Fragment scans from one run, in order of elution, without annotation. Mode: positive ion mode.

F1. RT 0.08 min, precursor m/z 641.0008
602.021  1.00 / 245.070  0.50 / 339.092  0.41 / 556.766  0.39 / 265.955  0.39 /
132.989  0.38 / 502.930  0.38 / 479.527  0.35 / 290.921  0.33 / 619.954  0.33 /
422.829  0.32 / 457.978  0.32 / 518.000  0.32 / 384.115  0.31

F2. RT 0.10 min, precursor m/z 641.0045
602.019  1.00 / 622.022  0.51 / 351.969  0.42 / 432.982  0.41 / 603.015  0.41 /
582.032  0.40 / 572.938  0.39 / 362.001  0.34 / 602.092  0.34 / 440.939  0.32 /
339.000  0.31 / 630.986  0.31 / 287.951  0.31 / 368.780  0.30

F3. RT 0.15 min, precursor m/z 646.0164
644.010  1.00 / 369.059  0.08 / 602.010  0.08 / 291.199  0.08 / 625.729  0.07 /
644.097  0.07 / 280.974  0.07 / 538.770  0.07 / 488.857  0.07 / 483.837  0.07 /
608.509  0.07 / 500.876  0.07 / 320.893  0.06 / 466.758  0.06

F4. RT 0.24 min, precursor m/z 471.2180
233.050  1.00 / 191.040  0.71 / 104.992  0.49 / 172.978  0.39 / 233.085  0.35 /
176.065  0.34 / 222.866  0.33 / 176.029  0.32 / 207.015  0.31 / 96.922  0.27 /
192.040  0.27 / 219.082  0.26 / 292.850  0.25 / 224.868  0.24

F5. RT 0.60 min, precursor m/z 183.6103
110.072  1.00 / 93.046  0.20 / 83.063  0.13 / 91.057  0.06 / 94.049  0.05 /
82.056  0.04 / 119.050  0.04 / 111.073  0.04 / 123.044  0.04 / 136.080  0.04 /
103.054  0.03 / 120.084  0.03 / 164.106  0.03 / 86.097  0.03

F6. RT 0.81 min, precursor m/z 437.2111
156.077  1.00 / 110.072  0.82 / 437.213  0.42 / 259.143  0.31 / 203.104  0.13 /
354.180  0.12 / 229.132  0.10 / 111.074  0.10 / 188.070  0.09 / 419.198  0.08 /
260.150  0.08 / 384.188  0.08 / 189.074  0.08 / 136.074  0.08

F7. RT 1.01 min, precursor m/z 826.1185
622.028  1.00 / 188.071  0.50 / 205.097  0.18 / 623.031  0.16 / 189.074  0.05 /
146.061  0.04 / 540.005  0.03 / 206.101  0.03 / 624.028  0.02 / 203.050  0.02 /
159.093  0.01 / 644.009  0.01 / 144.081  0.01

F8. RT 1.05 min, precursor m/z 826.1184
622.029  1.00 / 188.070  0.39 / 205.096  0.20 / 623.029  0.18 / 203.053  0.05 /
189.074  0.04 / 146.061  0.03 / 644.008  0.03 / 624.030  0.02 / 206.100  0.02 /
540.001  0.02 / 190.076  0.02 / 132.079  0.01 / 159.089  0.01

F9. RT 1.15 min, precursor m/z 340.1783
110.072  1.00 / 155.090  0.75 / 305.135  0.65 / 211.145  0.58 / 288.106  0.58 /
249.097  0.52 / 266.125  0.44 / 284.138  0.40 / 130.047  0.34 / 147.077  0.30 /
116.070  0.27 / 180.074  0.27 / 267.126  0.26 / 141.065  0.23

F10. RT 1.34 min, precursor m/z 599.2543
203.102  1.00 / 249.122  0.21 / 188.091  0.19 / 204.106  0.17 / 323.115  0.10 /
244.126  0.10 / 277.112  0.10 / 136.074  0.09 / 207.108  0.08 / 366.157  0.08 /
475.413  0.08 / 120.083  0.08 / 337.102  0.08 / 156.068  0.07

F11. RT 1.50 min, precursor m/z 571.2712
187.108  1.00 / 268.092  0.20 / 215.138  0.18 / 286.102  0.18 / 283.104  0.14 /
240.094  0.14 / 490.003  0.12 / 213.134  0.11 / 428.210  0.11 / 257.995  0.11 /
269.091  0.10 / 185.057  0.10 / 471.170  0.10 / 367.159  0.09

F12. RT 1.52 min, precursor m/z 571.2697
187.107  1.00 / 268.092  0.58 / 215.139  0.30 / 286.105  0.29 / 227.101  0.28 /
199.107  0.24 / 188.112  0.23 / 269.122  0.21 / 212.102  0.20 / 185.057  0.18 /
385.165  0.17 / 258.106  0.17 / 113.049  0.16 / 256.127  0.16

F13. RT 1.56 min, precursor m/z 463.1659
203.051  1.00 / 283.105  0.46 / 338.169  0.23 / 203.102  0.22 / 162.091  0.15 /
136.079  0.15 / 421.210  0.14 / 173.126  0.13 / 233.126  0.13 / 197.129  0.12 /
392.222  0.12 / 204.058  0.11 / 241.111  0.09 / 199.061  0.09

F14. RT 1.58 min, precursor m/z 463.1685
203.052  1.00 / 233.127  0.69 / 203.103  0.66 / 162.092  0.50 / 283.106  0.48 /
338.164  0.36 / 241.113  0.23 / 101.073  0.20 / 266.104  0.18 / 195.148  0.17 /
204.056  0.17 / 261.120  0.17 / 421.207  0.17 / 185.133  0.16

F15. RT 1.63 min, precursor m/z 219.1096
144.081  1.00 / 130.064  0.29 / 145.083  0.23 / 143.071  0.19 / 117.055  0.11 /
116.059  0.10 / 106.079  0.10 / 173.054  0.10 / 131.067  0.10 / 176.093  0.10 /
91.057  0.09 / 110.084  0.09 / 217.143  0.09 / 87.058  0.09

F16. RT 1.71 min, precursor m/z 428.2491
244.127  1.00 / 197.128  0.45 / 147.077  0.33 / 169.132  0.32 / 217.116  0.29 /
245.132  0.24 / 314.167  0.20 / 183.149  0.20 / 182.102  0.19 / 215.139  0.18 /
157.133  0.18 / 130.051  0.16 / 167.125  0.16 / 211.105  0.16

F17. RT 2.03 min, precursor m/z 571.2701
187.107  1.00 / 268.094  0.44 / 286.104  0.40 / 367.164  0.23 / 240.098  0.23 /
185.057  0.22 / 230.110  0.18 / 215.138  0.16 / 339.165  0.14 / 428.215  0.13 /
451.211  0.13 / 250.122  0.13 / 100.074  0.12 / 407.183  0.12

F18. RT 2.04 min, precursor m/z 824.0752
203.053  1.00 / 644.009  0.48 / 645.008  0.16 / 622.019  0.09 / 358.161  0.08 /
148.080  0.07 / 483.183  0.07 / 534.428  0.07 / 313.033  0.06 / 711.105  0.06 /
386.066  0.06 / 607.534  0.06 / 473.114  0.06 / 524.197  0.06

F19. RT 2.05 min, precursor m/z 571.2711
187.108  1.00 / 268.091  0.46 / 215.142  0.19 / 256.127  0.18 / 185.057  0.18 /
240.094  0.17 / 286.104  0.17 / 212.100  0.17 / 357.171  0.17 / 175.029  0.14 /
428.215  0.14 / 287.101  0.14 / 188.110  0.13 / 294.366  0.12

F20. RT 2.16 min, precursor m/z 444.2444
244.129  1.00 / 147.077  0.40 / 130.051  0.34 / 173.128  0.28 / 200.109  0.17 /
169.133  0.14 / 197.125  0.14 / 199.103  0.14 / 230.109  0.13 / 221.127  0.13 /
227.099  0.13 / 229.115  0.13 / 174.134  0.12 / 81.062  0.12

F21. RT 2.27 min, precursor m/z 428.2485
244.128  1.00 / 157.134  0.39 / 147.077  0.36 / 227.099  0.33 / 130.049  0.21 /
203.047  0.20 / 183.145  0.16 / 197.127  0.15 / 145.021  0.13 / 86.101  0.13 /
289.107  0.13 / 401.047  0.13 / 215.136  0.12 / 98.061  0.12

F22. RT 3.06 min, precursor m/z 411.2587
213.123  1.00 / 116.071  0.30 / 214.124  0.18 / 171.150  0.16 / 86.099  0.13 /
181.099  0.12 / 136.083  0.09 / 153.102  0.08 / 312.193  0.07 / 110.073  0.06 /
215.134  0.06 / 90.949  0.06 / 91.061  0.06 / 197.126  0.06

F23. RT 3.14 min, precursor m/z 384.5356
110.072  1.00 / 259.135  0.43 / 249.098  0.39 / 266.123  0.38 / 183.146  0.37 /
155.096  0.32 / 207.124  0.31 / 84.046  0.26 / 181.096  0.24 / 178.053  0.21 /
93.047  0.19 / 244.163  0.17 / 315.155  0.17 / 211.143  0.15

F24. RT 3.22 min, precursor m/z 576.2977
314.169  1.00 / 428.213  0.75 / 217.124  0.64 / 331.162  0.63 / 120.081  0.50 /
226.118  0.43 / 235.120  0.42 / 110.073  0.35 / 363.177  0.33 / 229.153  0.29 /
217.080  0.28 / 315.173  0.26 / 195.114  0.24 / 245.129  0.24

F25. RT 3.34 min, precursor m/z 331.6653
249.097  1.00 / 221.103  0.97 / 306.118  0.54 / 110.071  0.40 / 227.100  0.17 /
176.082  0.15 / 86.099  0.13 / 278.124  0.13 / 219.136  0.12 / 223.080  0.12 /
250.101  0.11 / 118.085  0.11 / 84.048  0.09 / 230.152  0.09

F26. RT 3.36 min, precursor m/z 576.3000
314.169  1.00 / 217.119  0.72 / 235.117  0.53 / 428.214  0.42 / 363.176  0.37 /
266.123  0.35 / 331.159  0.30 / 249.097  0.25 / 110.072  0.25 / 126.055  0.24 /
120.081  0.21 / 259.137  0.21 / 245.129  0.19 / 101.071  0.18

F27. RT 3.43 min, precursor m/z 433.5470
110.072  1.00 / 221.102  0.44 / 388.167  0.40 / 413.162  0.30 / 332.651  0.28 /
217.116  0.27 / 285.101  0.26 / 349.167  0.25 / 310.144  0.25 / 193.107  0.24 /
235.119  0.24 / 363.175  0.23 / 414.167  0.21 / 301.147  0.20

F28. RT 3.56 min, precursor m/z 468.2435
229.154  1.00 / 211.143  0.43 / 110.070  0.39 / 183.149  0.37 / 195.074  0.33 /
147.078  0.24 / 230.162  0.21 / 235.119  0.21 / 212.103  0.19 / 129.068  0.18 /
210.109  0.18 / 209.091  0.18 / 197.162  0.15 / 244.129  0.15

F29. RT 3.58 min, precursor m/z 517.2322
182.045  1.00 / 197.092  0.72 / 229.155  0.58 / 289.086  0.49 / 173.129  0.27 /
290.082  0.22 / 246.041  0.22 / 410.187  0.22 / 183.152  0.18 / 154.051  0.16 /
453.230  0.15 / 225.091  0.15 / 200.101  0.15 / 183.046  0.15

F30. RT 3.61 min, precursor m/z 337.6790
244.128  1.00 / 130.052  0.60 / 147.076  0.48 / 227.101  0.41 / 233.128  0.41 /
143.119  0.39 / 136.076  0.34 / 261.122  0.21 / 146.100  0.16 / 167.084  0.15 /
234.128  0.15 / 181.094  0.14 / 303.129  0.14 / 107.048  0.14

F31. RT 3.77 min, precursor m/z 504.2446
275.174  1.00 / 204.138  0.42 / 112.113  0.40 / 203.102  0.38 / 136.076  0.35 /
215.139  0.34 / 229.153  0.28 / 183.148  0.27 / 155.080  0.23 / 151.062  0.22 /
140.142  0.22 / 139.088  0.21 / 214.050  0.19 / 213.163  0.15

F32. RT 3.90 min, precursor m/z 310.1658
244.165  1.00 / 120.082  0.86 / 130.087  0.74 / 147.111  0.60 / 226.155  0.54 /
217.132  0.45 / 129.102  0.39 / 110.072  0.36 / 104.054  0.33 / 300.169  0.26 /
245.127  0.25 / 208.098  0.25 / 191.119  0.23 / 251.121  0.22

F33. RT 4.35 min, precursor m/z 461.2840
263.137  1.00 / 360.190  0.69 / 348.188  0.38 / 264.141  0.37 / 169.133  0.27 /
183.148  0.25 / 195.112  0.22 / 229.152  0.19 / 361.193  0.19 / 197.128  0.18 /
98.061  0.17 / 110.073  0.17 / 215.137  0.17 / 349.191  0.13

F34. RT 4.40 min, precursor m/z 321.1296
321.129  1.00 / 190.159  0.31 / 217.134  0.23 / 192.171  0.22 / 120.081  0.22 /
174.099  0.18 / 116.073  0.17 / 130.065  0.16 / 293.197  0.16 / 185.054  0.15 /
154.157  0.14 / 294.191  0.14 / 153.102  0.14 / 319.243  0.14

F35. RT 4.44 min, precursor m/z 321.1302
321.131  1.00 / 110.072  0.11 / 178.161  0.09 / 240.094  0.08 / 184.150  0.08 /
223.128  0.08 / 164.113  0.07 / 319.179  0.07 / 158.061  0.06 / 267.056  0.06 /
190.160  0.06 / 128.099  0.06 / 195.073  0.06 / 210.147  0.06

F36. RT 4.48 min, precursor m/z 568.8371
230.113  1.00 / 226.118  0.46 / 468.245  0.30 / 169.133  0.26 / 339.201  0.23 /
213.087  0.21 / 198.124  0.11 / 197.128  0.10 / 231.117  0.09 / 469.248  0.09 /
338.134  0.08 / 129.102  0.07 / 133.061  0.07 / 328.221  0.06

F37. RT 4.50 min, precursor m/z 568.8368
230.113  1.00 / 226.119  0.47 / 468.243  0.22 / 213.086  0.21 / 339.202  0.18 /
198.123  0.12 / 197.128  0.11 / 231.116  0.11 / 169.133  0.10 / 133.061  0.08 /
469.248  0.07 / 227.123  0.06 / 229.156  0.06 / 183.149  0.06

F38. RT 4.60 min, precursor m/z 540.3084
215.139  1.00 / 200.139  0.58 / 155.118  0.19 / 308.195  0.15 / 183.149  0.13 /
409.242  0.13 / 183.113  0.13 / 141.102  0.12 / 537.300  0.11 / 211.143  0.11 /
195.113  0.10 / 216.141  0.10 / 126.055  0.08 / 391.231  0.07

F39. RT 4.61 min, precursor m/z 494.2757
229.154  1.00 / 136.075  0.53 / 215.138  0.26 / 217.134  0.25 / 183.148  0.22 /
235.144  0.14 / 104.053  0.12 / 110.072  0.12 / 230.157  0.11 / 245.127  0.11 /
376.165  0.11 / 244.127  0.11 / 181.098  0.09 / 211.141  0.09

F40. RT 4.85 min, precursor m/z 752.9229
215.138  1.00 / 340.160  0.36 / 453.243  0.26 / 226.117  0.24 / 653.361  0.17 /
638.349  0.16 / 316.186  0.12 / 425.250  0.10 / 216.142  0.10 / 537.301  0.10 /
635.349  0.10 / 636.341  0.10 / 341.162  0.09 / 230.113  0.09

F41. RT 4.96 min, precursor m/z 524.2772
171.149  1.00 / 425.209  0.69 / 169.132  0.48 / 197.128  0.47 / 376.683  0.45 /
508.238  0.44 / 217.133  0.40 / 215.140  0.33 / 120.081  0.29 / 245.116  0.29 /
342.178  0.29 / 425.707  0.29 / 267.093  0.28 / 199.143  0.23

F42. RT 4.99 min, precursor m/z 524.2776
169.134  1.00 / 197.127  0.79 / 171.149  0.78 / 215.139  0.53 / 342.175  0.50 /
217.133  0.45 / 245.118  0.45 / 425.710  0.43 / 455.256  0.43 / 425.206  0.42 /
229.155  0.37 / 225.196  0.30 / 130.052  0.25 / 508.240  0.25

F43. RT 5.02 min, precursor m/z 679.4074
213.123  1.00 / 326.207  0.25 / 116.072  0.20 / 229.153  0.19 / 244.128  0.18 /
214.126  0.17 / 183.149  0.15 / 197.128  0.14 / 240.132  0.13 / 136.077  0.12 /
537.294  0.11 / 638.346  0.11 / 211.178  0.10 / 308.198  0.09

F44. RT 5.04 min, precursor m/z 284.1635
170.097  1.00 / 284.164  0.46 / 171.099  0.09 / 91.055  0.06 / 192.140  0.06 /
171.124  0.05 / 107.048  0.05 / 155.075  0.05 / 136.110  0.05 / 183.088  0.04 /
119.086  0.04 / 128.062  0.04 / 105.068  0.04 / 156.076  0.04

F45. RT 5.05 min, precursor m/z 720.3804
360.191  1.00 / 263.137  0.26 / 361.193  0.24 / 229.153  0.18 / 264.143  0.11 /
217.132  0.11 / 245.127  0.10 / 326.201  0.10 / 362.203  0.09 / 195.111  0.08 /
234.132  0.07 / 244.128  0.07 / 197.127  0.06 / 215.141  0.06

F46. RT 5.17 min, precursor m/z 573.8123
171.149  1.00 / 474.743  0.96 / 426.215  0.53 / 475.244  0.50 / 199.144  0.40 /
217.133  0.30 / 344.179  0.29 / 227.102  0.27 / 199.107  0.26 / 245.127  0.26 /
455.263  0.21 / 120.081  0.21 / 475.745  0.21 / 426.716  0.19

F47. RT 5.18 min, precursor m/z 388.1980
297.139  1.00 / 140.144  0.74 / 283.057  0.61 / 318.115  0.61 / 154.156  0.58 /
275.134  0.51 / 171.148  0.51 / 346.675  0.50 / 199.120  0.45 / 126.054  0.41 /
172.111  0.41 / 226.103  0.41 / 361.662  0.40 / 249.104  0.39

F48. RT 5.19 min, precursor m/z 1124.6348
926.497  1.00 / 1124.633  0.71 / 781.459  0.49 / 927.500  0.47 / 583.323  0.41 /
782.463  0.29 / 344.180  0.17 / 455.264  0.17 / 584.325  0.16 / 342.180  0.15 /
928.502  0.14 / 653.400  0.12 / 472.239  0.11 / 783.466  0.09

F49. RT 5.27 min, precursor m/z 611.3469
245.113  1.00 / 197.129  0.44 / 169.133  0.28 / 296.196  0.18 / 455.264  0.18 /
217.134  0.17 / 583.322  0.17 / 342.180  0.15 / 120.081  0.14 / 395.264  0.14 /
246.116  0.11 / 209.088  0.10 / 297.198  0.10 / 201.126  0.10

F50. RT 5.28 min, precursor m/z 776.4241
245.115  1.00 / 197.128  0.42 / 583.320  0.41 / 296.198  0.34 / 169.133  0.26 /
230.112  0.26 / 229.152  0.22 / 244.129  0.21 / 331.160  0.20 / 725.420  0.19 /
373.170  0.19 / 472.297  0.18 / 215.137  0.18 / 342.183  0.17

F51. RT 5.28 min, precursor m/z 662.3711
245.113  1.00 / 298.176  0.22 / 496.311  0.18 / 583.322  0.18 / 342.180  0.17 /
397.243  0.15 / 246.115  0.12 / 455.265  0.09 / 584.323  0.08 / 296.198  0.08 /
355.159  0.08 / 427.268  0.08 / 169.134  0.07 / 472.289  0.07

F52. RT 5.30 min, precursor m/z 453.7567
138.128  1.00 / 285.195  0.88 / 230.113  0.67 / 188.143  0.48 / 313.191  0.35 /
286.198  0.26 / 213.086  0.19 / 133.062  0.18 / 155.082  0.16 / 139.132  0.15 /
183.150  0.14 / 439.269  0.10 / 189.147  0.10 / 370.211  0.10

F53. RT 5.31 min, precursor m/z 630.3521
229.154  1.00 / 243.168  0.53 / 271.165  0.48 / 253.152  0.42 / 209.129  0.34 /
384.192  0.27 / 227.138  0.26 / 360.190  0.26 / 120.082  0.21 / 183.150  0.21 /
230.157  0.20 / 340.168  0.19 / 157.097  0.17 / 230.111  0.16

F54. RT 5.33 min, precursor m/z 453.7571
285.197  1.00 / 230.112  0.94 / 138.127  0.81 / 188.142  0.79 / 183.150  0.54 /
313.188  0.54 / 286.201  0.54 / 213.088  0.38 / 110.069  0.38 / 120.079  0.33 /
154.159  0.31 / 337.225  0.27 / 370.212  0.24 / 365.222  0.23

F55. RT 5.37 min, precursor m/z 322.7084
178.133  1.00 / 206.129  0.25 / 116.070  0.22 / 179.138  0.19 / 291.216  0.17 /
209.102  0.16 / 110.073  0.15 / 107.063  0.14 / 319.220  0.12 / 264.205  0.11 /
95.063  0.11 / 120.081  0.10 / 196.170  0.10 / 151.119  0.09

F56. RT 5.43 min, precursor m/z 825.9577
344.180  1.00 / 583.325  0.54 / 227.102  0.50 / 199.107  0.44 / 230.113  0.37 /
345.183  0.36 / 296.196  0.35 / 229.120  0.30 / 269.148  0.30 / 725.414  0.29 /
455.263  0.28 / 197.128  0.28 / 395.267  0.28 / 342.179  0.28

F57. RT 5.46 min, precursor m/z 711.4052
344.181  1.00 / 199.108  0.68 / 227.101  0.61 / 397.243  0.44 / 583.323  0.40 /
298.175  0.35 / 496.312  0.35 / 342.181  0.23 / 345.184  0.22 / 197.129  0.21 /
229.118  0.17 / 455.265  0.17 / 247.130  0.15 / 86.097  0.12

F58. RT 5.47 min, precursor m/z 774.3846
428.213  1.00 / 429.216  0.25 / 331.159  0.21 / 172.114  0.19 / 347.178  0.18 /
319.183  0.15 / 226.118  0.10 / 320.185  0.08 / 323.169  0.08 / 774.386  0.06 /
332.160  0.06 / 195.111  0.05 / 341.180  0.05 / 244.131  0.04

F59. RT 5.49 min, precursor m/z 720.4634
244.129  1.00 / 281.221  0.87 / 253.225  0.49 / 477.344  0.24 / 282.224  0.23 /
378.275  0.23 / 140.143  0.21 / 440.249  0.18 / 245.132  0.13 / 147.077  0.12 /
478.345  0.12 / 169.133  0.11 / 254.228  0.11 / 379.274  0.09

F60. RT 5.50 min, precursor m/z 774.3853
428.212  1.00 / 429.215  0.29 / 172.115  0.24 / 331.160  0.17 / 347.178  0.16 /
319.183  0.16 / 234.107  0.11 / 323.170  0.09 / 774.387  0.08 / 226.119  0.07 /
313.151  0.07 / 229.153  0.07 / 173.120  0.06 / 213.123  0.06

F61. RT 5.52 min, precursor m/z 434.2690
171.043  1.00 / 199.076  0.98 / 197.129  0.90 / 296.196  0.85 / 395.262  0.61 /
169.133  0.52 / 120.082  0.48 / 393.247  0.33 / 396.258  0.25 / 184.138  0.23 /
181.064  0.22 / 294.183  0.22 / 172.047  0.22 / 297.196  0.21

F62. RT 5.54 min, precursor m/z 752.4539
311.195  1.00 / 424.279  0.76 / 230.114  0.53 / 523.347  0.39 / 283.201  0.36 /
425.283  0.20 / 312.199  0.20 / 524.349  0.13 / 360.190  0.11 / 154.159  0.09 /
284.204  0.07 / 329.181  0.06 / 231.116  0.06 / 495.349  0.06

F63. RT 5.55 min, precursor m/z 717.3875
245.114  1.00 / 409.205  0.98 / 583.321  0.67 / 381.211  0.62 / 169.133  0.58 /
508.275  0.41 / 584.325  0.39 / 342.179  0.34 / 197.128  0.32 / 244.128  0.31 /
253.226  0.29 / 310.138  0.27 / 480.274  0.26 / 281.220  0.26

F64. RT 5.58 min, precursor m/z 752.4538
311.195  1.00 / 424.279  0.82 / 230.112  0.67 / 523.347  0.39 / 283.202  0.29 /
425.282  0.27 / 263.136  0.26 / 360.189  0.21 / 312.198  0.20 / 361.190  0.14 /
524.358  0.14 / 329.184  0.13 / 154.160  0.11 / 396.284  0.10

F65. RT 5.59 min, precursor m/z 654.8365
474.742  1.00 / 213.159  0.57 / 216.122  0.44 / 475.239  0.43 / 114.091  0.41 /
241.155  0.36 / 455.263  0.34 / 342.180  0.33 / 344.177  0.33 / 198.113  0.32 /
234.133  0.30 / 227.103  0.23 / 195.113  0.20 / 638.350  0.19

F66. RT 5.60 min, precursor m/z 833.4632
473.275  1.00 / 474.275  0.39 / 376.222  0.11 / 297.181  0.09 / 245.119  0.08 /
360.188  0.08 / 342.179  0.07 / 279.174  0.06 / 120.082  0.04 / 114.092  0.04 /
213.159  0.04 / 217.132  0.04 / 325.173  0.04 / 244.129  0.04

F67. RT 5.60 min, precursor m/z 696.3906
245.114  1.00 / 583.320  0.45 / 200.139  0.44 / 342.180  0.30 / 638.350  0.24 /
455.263  0.22 / 584.318  0.20 / 148.059  0.20 / 120.081  0.19 / 427.272  0.18 /
217.130  0.17 / 308.198  0.16 / 229.152  0.15 / 263.135  0.15

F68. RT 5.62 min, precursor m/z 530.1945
199.075  1.00 / 256.095  0.93 / 171.043  0.20 / 200.079  0.19 / 257.101  0.18 /
300.068  0.14 / 283.107  0.11 / 181.066  0.10 / 415.126  0.07 / 228.066  0.06 /
227.058  0.05 / 229.152  0.05 / 182.060  0.04 / 416.133  0.04

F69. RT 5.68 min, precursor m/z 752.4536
311.196  1.00 / 424.280  0.98 / 230.113  0.53 / 283.199  0.49 / 523.348  0.45 /
425.282  0.26 / 312.198  0.26 / 154.158  0.21 / 245.112  0.20 / 495.357  0.16 /
524.351  0.15 / 326.203  0.09 / 311.250  0.09 / 752.460  0.08

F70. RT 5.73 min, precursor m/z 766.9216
409.207  1.00 / 508.274  0.81 / 169.133  0.62 / 480.281  0.61 / 344.180  0.57 /
583.322  0.52 / 381.210  0.47 / 310.138  0.45 / 342.179  0.42 / 197.127  0.40 /
245.127  0.40 / 227.102  0.32 / 455.260  0.32 / 217.132  0.30

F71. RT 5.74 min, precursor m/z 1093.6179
344.181  1.00 / 926.497  0.34 / 227.101  0.33 / 927.498  0.28 / 345.186  0.21 /
583.323  0.20 / 472.236  0.15 / 1032.605  0.11 / 229.114  0.10 / 865.480  0.09 /
342.177  0.09 / 638.344  0.09 / 584.320  0.09 / 928.495  0.08

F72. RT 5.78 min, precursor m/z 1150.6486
583.322  1.00 / 926.497  0.87 / 927.499  0.46 / 807.470  0.39 / 584.325  0.34 /
455.263  0.33 / 1150.645  0.29 / 225.160  0.19 / 342.180  0.18 / 808.478  0.16 /
322.212  0.16 / 344.179  0.16 / 472.239  0.14 / 928.501  0.14

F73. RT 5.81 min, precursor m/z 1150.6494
583.321  1.00 / 926.497  0.87 / 927.502  0.44 / 584.326  0.38 / 807.478  0.36 /
455.266  0.31 / 472.239  0.25 / 344.181  0.22 / 225.159  0.20 / 1150.647  0.17 /
928.504  0.17 / 322.214  0.16 / 909.466  0.16 / 679.409  0.15

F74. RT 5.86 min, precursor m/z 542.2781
138.127  1.00 / 285.194  0.87 / 229.154  0.35 / 188.143  0.33 / 286.200  0.27 /
155.081  0.25 / 337.223  0.21 / 183.148  0.20 / 444.284  0.15 / 312.155  0.14 /
136.075  0.13 / 213.086  0.12 / 313.189  0.11 / 314.189  0.11

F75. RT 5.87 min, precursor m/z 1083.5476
1083.551  1.00 / 1056.563  0.54 / 365.218  0.35 / 676.369  0.20 / 245.124  0.19 /
727.383  0.19 / 366.232  0.19 / 720.341  0.18 / 577.304  0.18 / 266.154  0.17 /
719.342  0.16 / 841.436  0.16 / 447.220  0.16 / 582.355  0.16

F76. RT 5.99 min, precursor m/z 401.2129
401.212  1.00 / 169.094  0.17 / 174.116  0.15 / 252.194  0.14 / 212.192  0.12 /
129.068  0.11 / 303.120  0.11 / 115.962  0.10 / 179.158  0.10 / 244.134  0.10 /
86.098  0.10 / 346.904  0.10 / 399.369  0.10 / 161.080  0.10

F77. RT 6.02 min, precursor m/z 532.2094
199.076  1.00 / 171.044  0.29 / 256.096  0.16 / 200.078  0.12 / 181.065  0.08 /
300.069  0.05 / 172.047  0.05 / 301.067  0.05 / 201.081  0.04 / 283.105  0.04 /
182.061  0.03 / 257.097  0.03 / 171.082  0.03 / 135.001  0.02

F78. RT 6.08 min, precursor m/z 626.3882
623.031  1.00 / 624.033  0.35 / 541.008  0.24 / 360.191  0.19 / 263.140  0.19 /
559.024  0.14 / 542.011  0.12 / 361.194  0.08 / 237.166  0.06 / 479.000  0.06 /
623.116  0.06 / 140.145  0.06 / 267.206  0.06 / 622.032  0.06

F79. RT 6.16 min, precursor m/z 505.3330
505.334  1.00 / 477.106  0.10 / 407.065  0.07 / 369.026  0.07 / 351.011  0.06 /
147.070  0.06 / 263.181  0.06 / 284.108  0.06 / 98.095  0.06 / 389.058  0.06 /
379.120  0.05 / 495.126  0.05 / 376.910  0.05 / 203.052  0.05

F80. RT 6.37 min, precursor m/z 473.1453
473.145  1.00 / 409.174  0.78 / 410.179  0.32 / 471.128  0.10 / 188.144  0.08 /
205.025  0.06 / 287.827  0.05 / 365.022  0.05 / 411.183  0.05 / 268.148  0.05 /
266.033  0.05 / 282.186  0.05 / 220.095  0.04 / 316.298  0.04

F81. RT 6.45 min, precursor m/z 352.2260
352.224  1.00 / 204.174  0.71 / 103.056  0.15 / 205.176  0.14 / 131.067  0.10 /
148.155  0.09 / 350.267  0.09 / 266.112  0.08 / 220.174  0.07 / 309.162  0.07 /
131.051  0.07 / 109.100  0.07 / 188.109  0.07 / 161.118  0.07

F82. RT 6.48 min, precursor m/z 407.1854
407.184  1.00 / 314.124  0.28 / 209.114  0.18 / 405.260  0.17 / 202.150  0.13 /
219.202  0.12 / 145.100  0.12 / 211.134  0.12 / 114.104  0.11 / 128.985  0.11 /
191.019  0.11 / 219.120  0.11 / 203.121  0.11 / 124.070  0.11

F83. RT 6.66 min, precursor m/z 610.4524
225.194  1.00 / 253.191  0.48 / 366.271  0.34 / 154.157  0.28 / 112.114  0.21 /
226.202  0.17 / 253.230  0.16 / 199.178  0.13 / 254.189  0.11 / 155.161  0.10 /
367.275  0.10 / 215.136  0.09 / 227.174  0.08 / 245.117  0.07

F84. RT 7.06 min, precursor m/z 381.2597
381.259  1.00 / 171.061  0.48 / 173.077  0.18 / 103.057  0.15 / 91.063  0.12 /
173.127  0.10 / 218.987  0.10 / 186.057  0.09 / 195.110  0.09 / 247.150  0.09 /
301.952  0.09 / 379.187  0.09 / 95.888  0.09 / 177.025  0.09

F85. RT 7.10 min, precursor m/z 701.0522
701.058  1.00 / 437.189  0.58 / 644.007  0.36 / 201.104  0.18 / 417.045  0.16 /
483.221  0.16 / 438.199  0.16 / 141.067  0.15 / 404.267  0.15 / 148.058  0.14 /
354.417  0.14 / 642.283  0.14 / 659.026  0.14 / 580.151  0.14

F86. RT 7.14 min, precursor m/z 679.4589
679.459  1.00 / 225.886  0.05 / 389.256  0.05 / 247.132  0.05 / 622.032  0.05 /
195.004  0.04 / 255.222  0.04 / 384.186  0.04 / 462.922  0.04 / 322.127  0.04 /
641.104  0.04 / 239.174  0.04 / 472.099  0.04 / 380.982  0.04

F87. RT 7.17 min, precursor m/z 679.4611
679.456  1.00 / 437.186  0.51 / 552.329  0.13 / 84.083  0.12 / 491.917  0.12 /
536.858  0.12 / 333.032  0.12 / 414.665  0.12 / 404.223  0.11 / 675.975  0.11 /
378.158  0.11 / 538.148  0.11 / 424.204  0.11 / 438.197  0.11

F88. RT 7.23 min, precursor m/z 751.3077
437.192  1.00 / 337.101  0.48 / 438.192  0.33 / 129.050  0.15 / 437.247  0.12 /
340.323  0.10 / 268.914  0.10 / 489.191  0.09 / 311.126  0.09 / 663.352  0.09 /
618.243  0.09 / 340.261  0.09 / 409.668  0.09 / 341.028  0.09

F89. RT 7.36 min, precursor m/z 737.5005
737.499  1.00 / 551.501  0.06 / 438.805  0.05 / 289.756  0.05 / 500.241  0.05 /
613.079  0.05 / 57.006  0.05 / 89.061  0.05 / 246.120  0.05 / 434.299  0.04 /
469.296  0.04 / 622.051  0.04 / 141.159  0.04 / 565.029  0.04

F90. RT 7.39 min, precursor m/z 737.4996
737.498  1.00 / 676.006  0.24 / 250.166  0.17 / 515.233  0.17 / 437.192  0.13 /
551.495  0.12 / 552.501  0.11 / 480.821  0.10 / 531.056  0.10 / 222.173  0.10 /
735.471  0.10 / 362.195  0.09 / 207.169  0.09 / 299.002  0.09

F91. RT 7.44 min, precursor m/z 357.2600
357.259  1.00 / 144.041  0.24 / 279.103  0.16 / 253.095  0.13 / 280.106  0.12 /
355.279  0.11 / 220.940  0.11 / 100.976  0.10 / 97.066  0.09 / 104.049  0.09 /
207.096  0.09 / 235.118  0.09 / 278.089  0.09 / 158.046  0.08

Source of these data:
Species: Staphylococcus aureus
Mass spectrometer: maxis
Preparation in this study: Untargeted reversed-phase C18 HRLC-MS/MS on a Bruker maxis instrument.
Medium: RPMI
Title: UCSD U01 iARM Preliminary Metabolomics Untargeted RP-C18
MassIVE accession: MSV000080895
